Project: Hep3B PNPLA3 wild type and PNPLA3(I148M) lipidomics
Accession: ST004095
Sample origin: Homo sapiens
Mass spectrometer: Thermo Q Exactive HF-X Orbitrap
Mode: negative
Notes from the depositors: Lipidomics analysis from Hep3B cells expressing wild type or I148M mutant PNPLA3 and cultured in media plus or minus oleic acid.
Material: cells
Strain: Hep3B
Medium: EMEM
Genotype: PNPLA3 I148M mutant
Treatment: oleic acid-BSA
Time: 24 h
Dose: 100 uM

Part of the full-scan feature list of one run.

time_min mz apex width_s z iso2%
13.43 1150.747 3.3e5 7 1 27
13.43 210.969 3.5e4 25 - -
13.44 827.593 3.8e4 10 - -
13.46 1353.826 2.1e5 7 1 36
13.46 581.138 3.6e4 46 - -
13.47 789.613 2.3e5 16 - -
13.47 848.542 4.2e4 16 - -
13.49 1454.873 6.0e4 5 1 32
13.50 904.620 1.2e5 8 1 -
13.50 1030.704 8.2e4 9 1 -
13.52 704.524 2.7e5 8 1 13
13.52 723.485 7.2e4 6 1 -
13.54 655.496 7.3e4 8 - -
13.54 446.906 3.7e4 16 - -
13.55 860.561 8.1e4 6 1 -
13.56 674.513 2.1e5 7 1 -
13.56 877.582 4.4e4 6 - -
13.56 277.145 3.5e4 17 - -
13.58 1066.673 1.9e5 7 1 26
13.58 1251.793 9.0e4 7 1 35
13.59 915.599 1.5e5 7 1 -
13.59 862.558 1.4e5 9 1 -
13.59 610.542 5.6e4 6 - -
13.59 678.531 4.8e4 6 - -
13.61 687.521 7.6e4 8 - -
13.61 948.550 4.7e4 20 - -
13.63 568.531 1.0e5 7 1 -
13.63 954.567 8.7e4 25 - -
13.63 874.610 8.3e4 8 1 -
13.63 232.931 4.3e4 69 - -
13.63 598.542 4.3e4 6 - -
13.63 1041.509 4.2e4 7 - -
13.63 930.545 3.6e4 9 - -
13.64 798.527 3.4e5 9 1 15
13.64 824.542 2.0e5 11 1 -
13.64 860.545 1.7e5 6 1 -
13.64 866.516 1.0e5 9 1 -
13.64 912.595 1.0e5 21 1 -
13.64 214.397 7.6e4 18 - -
13.64 1244.749 7.3e4 7 1 -
13.64 892.531 4.7e4 14 1 -
13.65 898.514 1.8e5 8 1 15
13.65 972.519 1.3e5 8 1 -
13.65 841.648 1.1e5 24 1 -
13.65 882.545 9.7e4 7 1 -
13.65 768.957 6.3e4 9 - -
13.65 768.175 5.8e4 7 - -
13.65 1554.143 4.7e4 6 1 -
13.65 950.526 4.5e4 6 - -
13.65 1542.146 4.3e4 10 1 -
13.65 774.802 4.3e4 8 - -
13.65 1501.104 3.8e4 5 - -
13.65 239.129 3.7e4 34 - -
13.65 645.151 3.6e4 26 - -
13.65 474.286 3.5e4 22 - -
13.67 904.530 3.2e5 8 1 17
13.67 966.501 9.2e4 9 1 -
13.67 1034.488 5.9e4 10 1 -
13.67 860.497 5.2e4 10 1 -
13.67 1108.494 3.7e4 6 - -
13.67 1528.128 3.6e4 8 - -
13.67 498.153 3.6e4 47 - -
13.68 1538.118 7.9e4 5 1 56
13.68 852.517 5.5e4 8 1 -
13.68 955.569 4.6e4 28 - -
13.70 1040.505 6.3e4 9 - -
13.70 762.385 4.1e4 9 - -
13.72 886.581 3.0e5 23 1 -
13.72 866.589 1.2e5 21 1 -
13.72 214.400 5.7e4 8 - -
13.73 249.964 2.3e5 58 1 -
13.73 264.934 8.9e4 57 - -
13.75 1253.753 9.7e4 7 1 38
13.75 637.506 6.4e4 6 - -
13.75 847.617 4.7e4 21 - -
13.75 1022.553 4.5e4 23 - -
13.75 1034.553 3.8e4 18 - -
13.76 828.575 1.3e5 67 - -
13.76 681.512 1.1e5 9 1 -
13.76 950.609 5.4e4 17 - -
13.76 808.575 4.4e4 8 - -
13.77 1367.840 1.1e5 8 1 40
13.77 749.499 9.3e4 8 - -
13.77 1329.803 8.0e4 8 1 34
13.77 888.578 7.3e4 11 - -
13.77 397.369 5.5e4 75 - -
13.80 818.536 9.5e4 6 1 -
13.80 886.520 5.4e4 7 1 -
13.80 486.997 4.1e4 35 - -
13.82 1399.868 6.0e4 8 1 -
13.82 941.555 3.7e4 17 - -
13.82 889.581 3.6e4 9 - -
13.85 803.564 1.7e5 65 - -
13.85 1014.710 1.6e5 7 1 20
13.85 1480.890 1.1e5 7 1 58
13.85 594.547 6.3e4 6 - -
13.85 916.530 4.2e4 8 1 -
13.87 838.597 2.1e5 17 1 -
13.87 840.574 1.6e5 13 1 18
13.87 962.678 6.5e4 8 1 -
13.87 662.534 6.0e4 5 - -
13.87 891.682 4.7e4 9 - -
13.88 1438.878 3.1e5 7 1 32
13.88 212.979 2.7e5 273 - -
13.88 848.543 1.1e5 8 1 -
13.88 636.558 6.5e4 10 - -
13.88 1218.733 5.0e4 7 1 -
13.88 869.610 4.9e4 16 - -
13.88 1178.768 3.8e4 7 - -
13.88 359.071 3.8e4 32 - -
13.89 600.513 2.7e5 7 1 38
13.89 777.565 2.7e5 7 - -
13.89 564.536 2.6e5 7 1 -
13.89 627.532 2.1e5 7 1 -
13.89 704.546 6.8e4 8 - -
13.91 864.613 1.7e5 24 - -
13.91 724.521 6.3e4 7 1 -
13.91 888.677 4.0e4 5 - -
13.92 868.606 8.4e4 15 - -
13.94 1277.809 1.3e5 5 1 40
13.96 775.515 5.9e4 7 - -
13.96 715.528 4.4e4 20 - -
13.97 865.618 8.4e4 24 - -
13.97 1227.739 4.7e4 8 1 -
13.97 707.528 4.3e4 6 1 -
13.99 228.905 1.3e5 23 - -
13.99 741.544 5.3e4 13 - -
13.99 1118.664 3.6e4 7 - -
14.00 765.585 2.2e5 25 - -
14.00 329.033 1.7e5 40 - -
14.00 1303.786 6.1e4 7 1 -
14.00 219.878 6.0e4 34 - -
14.00 294.952 4.2e4 23 - -
14.00 224.880 4.2e4 26 - -
14.00 667.514 3.9e4 26 - -
14.00 452.923 3.9e4 27 - -
14.00 624.557 3.5e4 6 - -
14.02 232.986 1.2e5 28 - -
14.02 222.878 1.0e5 27 - -
14.02 446.906 4.9e4 32 - -
14.02 868.653 4.2e4 6 1 -
14.02 430.069 4.2e4 27 - -
14.03 384.935 1.8e5 27 - -
14.03 212.910 9.0e4 28 - -
14.03 858.581 7.5e4 16 - -
14.03 378.918 6.9e4 32 - -
14.03 314.112 4.7e4 27 - -
14.05 271.016 1.7e5 27 - -
14.05 300.096 1.1e5 29 - -
14.05 316.948 8.5e4 38 - -
14.05 520.910 3.8e4 24 - -
14.05 202.939 3.7e4 14 - -
14.06 862.608 1.4e5 7 1 -
14.06 718.540 8.1e4 10 1 -
14.06 241.996 7.8e4 48 - -
14.06 766.587 6.0e4 22 - -
14.06 204.940 5.0e4 35 - -
14.06 221.878 4.9e4 19 - -
14.06 629.443 4.7e4 29 1 -
14.06 234.929 4.1e4 27 - -
14.08 753.577 1.5e5 12 1 -
14.08 988.695 7.7e4 7 1 -
14.08 904.619 7.2e4 8 1 -
14.08 216.879 5.0e4 27 - -
14.09 673.482 8.6e4 48 1 -
14.09 737.581 6.2e4 27 1 -
14.09 275.076 5.4e4 26 - -
14.09 1066.521 5.0e4 6 - -
14.09 992.517 4.0e4 7 - -
14.11 730.565 1.6e5 6 1 -
14.11 685.590 1.5e5 15 1 21
14.11 930.547 1.1e5 9 1 -
14.11 666.510 8.6e4 76 - -
14.11 998.533 7.3e4 6 1 -
14.11 924.528 6.6e4 7 1 -
14.11 908.558 3.6e4 6 - -
14.13 662.574 1.6e5 7 1 -
14.13 859.585 1.4e5 25 1 19
14.13 912.572 1.1e5 7 1 20
14.13 226.965 9.4e4 78 - -
14.13 304.914 8.5e4 45 - -
14.13 657.475 5.8e4 28 - -
14.13 595.325 4.0e4 34 - -
14.13 1126.747 3.6e4 6 1 -
14.14 778.636 8.7e4 17 1 -
14.14 917.614 8.6e4 8 1 -
14.14 407.169 7.1e4 35 - -
14.14 882.542 4.7e4 15 - -
14.14 202.928 3.8e4 46 - -
14.14 685.506 3.8e4 27 - -
14.14 265.148 3.7e4 11 - -
14.16 891.597 3.1e5 7 1 17
14.16 904.530 1.9e5 6 1 -
14.16 816.612 1.4e5 18 1 -
14.16 843.593 6.9e4 15 - -
14.16 870.621 5.0e4 23 - -
14.16 218.878 3.8e4 29 - -
14.16 1076.889 3.8e4 16 - -
14.17 1397.852 2.5e5 7 1 35
14.17 762.602 1.8e5 42 1 -
14.17 299.919 1.4e5 37 - -
14.17 972.518 8.9e4 6 1 -
14.17 811.581 8.6e4 28 - -
14.17 236.930 7.3e4 43 - -
14.17 966.501 6.8e4 6 - -
14.17 932.639 5.9e4 13 1 -
14.17 742.632 5.6e4 41 - -
14.17 242.994 5.2e4 22 - -
14.17 1040.505 5.0e4 7 - -
14.17 326.188 3.7e4 31 - -
14.17 210.884 3.6e4 12 - -
14.19 1164.763 3.1e5 6 1 27
14.19 310.931 1.1e5 41 - -
14.19 898.515 8.7e4 8 1 -
14.19 865.580 6.7e4 5 - -
14.19 288.937 6.0e4 57 - -
14.19 1351.845 5.8e4 6 - -
14.19 699.497 3.8e4 29 - -
14.19 852.517 3.7e4 8 - -
14.20 1024.661 2.9e5 6 1 22
14.20 840.613 2.0e5 15 1 21
14.20 626.529 6.3e4 5 - -
14.20 950.609 3.6e4 14 - -
14.22 1464.894 1.1e5 7 1 39
14.22 590.552 5.6e4 6 - -
14.22 965.622 5.4e4 5 - -
14.23 826.640 1.4e5 10 - -
14.23 884.627 8.7e4 20 - -
14.23 991.658 4.0e4 5 - -
14.23 228.994 3.5e4 6 - -
14.25 897.632 2.2e5 11 - -
14.25 1196.788 1.9e5 6 1 24
14.25 847.604 1.8e5 13 1 -
14.25 769.624 9.9e4 12 - -
14.25 1037.574 9.6e4 11 - -
14.25 510.497 4.1e4 45 - -
14.25 802.598 3.9e4 16 - -
14.26 1030.553 1.0e5 12 - -
14.26 1104.556 6.9e4 6 - -
14.26 271.228 4.8e4 13 - -
14.26 1166.526 4.8e4 6 - -
14.26 285.207 3.7e4 18 - -
14.28 777.549 7.2e4 21 - -
14.28 947.590 6.5e4 10 - -
14.29 805.635 2.9e5 21 - -
14.29 836.619 1.9e5 18 - -
14.29 871.615 1.6e5 10 1 -
14.29 898.635 1.0e5 10 - -
14.29 1098.540 7.7e4 6 - -
14.29 827.645 7.5e4 9 - -
14.29 832.149 7.5e4 8 - -
14.29 1367.840 7.3e4 5 - -
14.29 948.518 6.1e4 6 - -
14.29 1014.574 5.8e4 6 - -
14.29 248.953 4.7e4 5 - -
14.29 229.144 3.5e4 17 - -
14.31 962.566 2.3e5 27 1 27
14.31 866.628 1.0e5 13 - -
14.31 833.703 1.0e5 10 - -
14.31 916.569 9.6e4 8 - -
14.31 917.576 9.1e4 5 - -
14.31 783.574 7.7e4 5 - -
14.31 934.654 7.0e4 15 - -
14.31 333.095 3.5e4 10 - -
14.32 888.574 1.6e5 8 1 -
14.32 833.048 1.0e5 12 1 -
14.32 946.587 9.5e4 9 - -
14.32 968.521 9.1e4 9 - -
14.32 839.655 8.4e4 8 - -
14.32 1688.201 7.8e4 7 - -
14.32 1031.555 6.6e4 9 - -
14.32 297.243 5.4e4 13 - -
14.32 539.505 4.6e4 15 - -
14.32 885.626 4.1e4 12 - -
14.34 800.626 2.4e5 7 1 -
14.34 786.527 1.9e5 10 - -
14.34 1620.214 1.8e5 14 1 62
14.34 1036.570 1.3e5 10 - -
14.34 1261.814 9.6e4 4 1 -
14.34 582.529 6.6e4 29 - -
14.34 1062.584 6.2e4 5 - -
14.35 743.601 1.2e5 24 - -
14.35 1595.200 1.1e5 5 - -
14.36 1646.230 2.1e5 12 - -
14.36 849.598 1.5e5 26 - -
14.36 688.588 1.0e5 5 - -
14.36 1648.236 1.0e5 14 - -
14.36 208.152 7.1e4 23 - -
14.36 537.525 6.2e4 8 - -
14.38 795.637 3.3e5 17 1 -
14.38 906.546 3.0e5 9 1 -
14.38 771.492 1.4e5 4 - -
14.38 770.963 1.4e5 7 - -
14.38 825.649 9.4e4 11 - -
14.38 1652.184 8.0e4 5 - -
14.38 787.531 8.0e4 9 - -
14.38 647.465 7.9e4 9 - -
14.38 1265.808 7.0e4 4 - -
14.39 1584.194 3.0e5 7 1 -
14.39 900.529 3.0e5 8 1 -
14.39 988.580 1.7e5 19 - -
14.39 764.375 1.6e5 6 - -
14.39 884.557 1.5e5 10 - -
14.39 776.843 1.4e5 8 - -
14.39 770.194 1.1e5 6 - -
14.39 280.983 9.2e4 10 - -
14.39 1672.248 8.4e4 3 - -
14.39 208.157 6.9e4 17 - -
14.39 824.582 6.7e4 11 - -
14.39 1617.251 5.9e4 10 - -
14.41 923.646 3.4e5 17 1 -
14.41 799.607 2.8e5 20 - -
14.41 214.395 2.3e5 17 - -
14.41 994.598 2.2e5 11 - -
14.41 1542.145 1.9e5 7 1 56
14.41 1647.235 1.8e5 18 - -
14.41 1623.219 1.2e5 8 - -
14.41 302.831 1.0e5 12 - -
14.41 1644.272 7.2e4 7 - -
14.41 214.656 6.5e4 8 - -
14.42 910.641 1.1e5 15 - -
14.42 1581.228 1.0e5 5 - -
14.42 832.176 8.7e4 18 - -
14.42 859.088 8.6e4 7 - -
14.44 214.135 1.7e5 144 - -
14.44 829.524 1.1e5 5 - -
14.44 727.647 8.7e4 22 - -
14.44 972.602 7.8e4 7 - -
14.44 702.588 7.4e4 20 - -
14.45 214.400 2.4e5 14 - -
14.45 744.940 2.0e5 9 1 -
14.45 1555.215 1.7e5 5 1 -
14.45 1512.097 1.5e5 5 1 50
14.45 1626.166 1.4e5 10 - -
14.45 1506.143 1.3e5 10 1 -
14.45 766.539 9.5e4 13 - -
14.45 1600.149 9.4e4 10 1 -
14.45 841.621 7.8e4 11 - -
14.47 858.546 3.1e5 6 - -
14.47 744.182 2.5e5 8 1 -
14.47 738.673 2.3e5 4 - -
14.47 942.500 1.3e5 11 1 -
14.47 989.583 1.1e5 19 - -
14.48 750.510 2.5e5 6 - -
14.48 828.516 1.8e5 9 - -
14.48 612.559 1.8e5 3 - -
14.48 796.569 1.4e5 8 - -
14.48 948.517 1.4e5 8 - -
14.48 751.525 1.3e5 3 - -
14.48 746.521 1.2e5 5 - -
14.48 739.661 9.7e4 4 - -
14.50 726.645 2.8e5 31 - -
14.50 1095.853 2.1e5 17 - -
14.50 776.554 2.1e5 12 1 -
14.50 917.613 1.4e5 5 - -
14.50 481.332 1.3e5 31 - -
14.51 888.573 2.2e5 7 - -
14.51 694.600 1.6e5 7 1 -
14.51 1449.844 1.6e5 7 1 -
14.51 1335.850 1.3e5 12 1 -
14.51 845.602 1.1e5 9 - -
14.51 832.533 9.0e4 12 - -
14.51 1030.553 7.0e4 19 - -
14.51 221.154 6.8e4 15 - -
14.52 811.582 1.2e5 5 1 -
14.54 890.588 9.9e4 11 - -
14.54 871.617 8.3e4 13 - -
14.54 828.577 5.6e4 12 - -
14.56 794.632 3.2e5 34 - -
14.56 995.601 1.1e5 28 - -
14.56 946.587 9.1e4 13 1 -
14.56 858.720 9.1e4 10 - -
14.56 832.682 9.0e4 11 - -
14.56 829.598 7.0e4 9 - -
14.56 1262.759 6.8e4 3 - -
14.56 1149.770 6.4e4 6 - -
14.57 903.604 5.9e4 12 - -
14.57 1031.557 5.2e4 12 - -
14.57 824.582 4.9e4 11 - -
14.57 294.982 3.7e4 13 - -
14.59 891.592 4.9e4 6 - -
14.59 900.525 4.0e4 11 - -
14.60 688.589 1.5e5 6 1 -
14.60 1036.570 1.1e5 18 1 -
14.60 1166.527 3.5e4 15 - -
14.62 868.607 7.3e4 19 - -
14.62 756.577 6.8e4 6 1 -
14.62 777.549 5.7e4 33 - -
14.62 917.577 4.6e4 12 - -
14.62 854.591 4.3e4 17 - -
14.63 1452.895 1.0e5 8 1 54
14.63 870.620 4.1e4 10 - -
14.65 764.558 1.2e5 7 1 -
14.65 1062.585 8.0e4 17 - -
14.65 779.565 6.4e4 24 - -
14.65 786.529 6.2e4 28 - -
14.65 1104.557 5.1e4 18 - -
14.65 776.603 5.0e4 5 - -
14.65 1124.555 3.9e4 10 - -
14.66 760.514 5.9e4 12 - -
